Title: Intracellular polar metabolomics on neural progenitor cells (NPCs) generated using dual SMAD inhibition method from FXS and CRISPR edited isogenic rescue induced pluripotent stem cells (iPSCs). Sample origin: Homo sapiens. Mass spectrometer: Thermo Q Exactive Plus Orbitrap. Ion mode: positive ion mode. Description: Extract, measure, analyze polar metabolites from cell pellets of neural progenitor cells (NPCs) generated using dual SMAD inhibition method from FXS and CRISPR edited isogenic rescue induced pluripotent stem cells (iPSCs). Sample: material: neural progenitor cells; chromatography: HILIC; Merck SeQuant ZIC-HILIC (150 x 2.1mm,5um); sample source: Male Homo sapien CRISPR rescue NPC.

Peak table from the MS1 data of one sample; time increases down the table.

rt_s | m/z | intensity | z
121 | 530.287 | 1.4e5 | -
121 | 385.164 | 1.4e5 | -
121 | 209.153 | 1.4e5 | -
121 | 167.107 | 1.3e5 | -
121 | 132.081 | 1.3e5 | -
121 | 135.080 | 1.3e5 | -
122 | 448.232 | 3.4e5 | -
122 | 790.620 | 3.3e5 | -
122 | 195.138 | 2.9e5 | -
122 | 165.091 | 2.5e5 | -
122 | 265.107 | 2.2e5 | -
122 | 269.138 | 2.2e5 | -
122 | 227.127 | 1.8e5 | -
122 | 219.138 | 1.7e5 | -
122 | 336.201 | 1.7e5 | -
122 | 139.112 | 1.4e5 | -
124 | 298.186 | 4.4e5 | -
124 | 403.175 | 4.0e5 | -
124 | 528.308 | 3.9e5 | -
124 | 401.159 | 3.8e5 | -
124 | 237.133 | 2.9e5 | -
124 | 254.196 | 2.9e5 | -
124 | 748.612 | 1.7e5 | -
125 | 205.154 | 4.5e5 | -
125 | 731.605 | 3.0e5 | -
125 | 720.589 | 3.0e5 | -
125 | 211.133 | 2.1e5 | -
127 | 161.128 | 4.6e5 | -
127 | 177.112 | 4.5e5 | -
127 | 916.566 | 3.6e5 | -
127 | 261.109 | 3.4e5 | -
127 | 674.748 | 2.2e5 | 3
128 | 370.735 | 4.1e5 | -
128 | 528.998 | 2.1e5 | -
130 | 551.670 | 4.2e5 | -
130 | 492.634 | 4.1e5 | 3
130 | 86.996 | 3.9e5 | -
130 | 86.717 | 2.7e5 | -
131 | 642.382 | 4.1e5 | -
131 | 620.871 | 3.9e5 | -
